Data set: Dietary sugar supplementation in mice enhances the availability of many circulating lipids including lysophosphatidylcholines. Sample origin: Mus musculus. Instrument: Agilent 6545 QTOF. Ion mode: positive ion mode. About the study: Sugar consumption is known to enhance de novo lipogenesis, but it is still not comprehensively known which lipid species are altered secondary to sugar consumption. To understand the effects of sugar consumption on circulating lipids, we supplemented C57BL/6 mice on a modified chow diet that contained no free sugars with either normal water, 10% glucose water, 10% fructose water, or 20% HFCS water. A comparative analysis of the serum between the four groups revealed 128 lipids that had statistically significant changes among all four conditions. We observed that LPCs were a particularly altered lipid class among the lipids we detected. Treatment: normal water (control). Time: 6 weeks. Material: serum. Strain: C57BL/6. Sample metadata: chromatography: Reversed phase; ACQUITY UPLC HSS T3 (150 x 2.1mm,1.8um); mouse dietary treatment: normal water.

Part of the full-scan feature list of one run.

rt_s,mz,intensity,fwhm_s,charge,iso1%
39,588.8,2.8e2,4,-,-
39,1452.7,3.3e2,14,-,-
40,804.5,3.3e2,8,-,-
40,529.4,3.9e2,7,-,-
41,848.5,2.8e2,5,-,-
43,880.8,3.9e2,7,-,-
46,487.4,3.5e2,7,-,-
46,716.4,3.1e2,15,-,-
47,566.9,3.8e2,5,-,-
53,764.8,2.9e2,6,-,-
53,282.3,4.3e2,24,-,-
53,1452.7,3.3e2,3,-,-
54,588.8,3.3e2,14,-,-
54,214.9,3.8e2,13,-,-
56,760.5,3.7e2,11,-,-
57,202.9,5.6e2,22,-,-
57,412.9,3.8e2,25,-,-
58,1496.6,4.0e2,34,-,-
59,440.9,4.4e2,37,-,-
59,487.4,3.5e2,11,-,-
59,1650.6,3.3e2,5,-,-
62,529.4,3.9e2,12,-,-
62,1452.7,3.8e2,10,-,-
62,566.8,3.2e2,8,-,-
62,1342.7,2.9e2,9,-,-
62,892.5,2.7e2,6,-,-
63,390.9,3.6e2,6,-,-
64,1672.6,2.8e2,10,-,-
65,1650.6,3.1e2,3,-,-
66,588.8,4.0e2,9,-,-
67,848.5,3.1e2,18,-,-
67,1166.7,2.8e2,7,-,-
67,892.5,3.3e2,7,-,-
69,760.5,4.1e2,13,-,-
69,529.4,3.2e2,3,-,-
70,1518.6,2.7e2,5,-,-
73,202.9,4.5e2,3,-,-
74,390.9,3.8e2,4,-,-
75,193.1,4.5e2,10,-,-
76,362.8,7.2e2,3,-,-
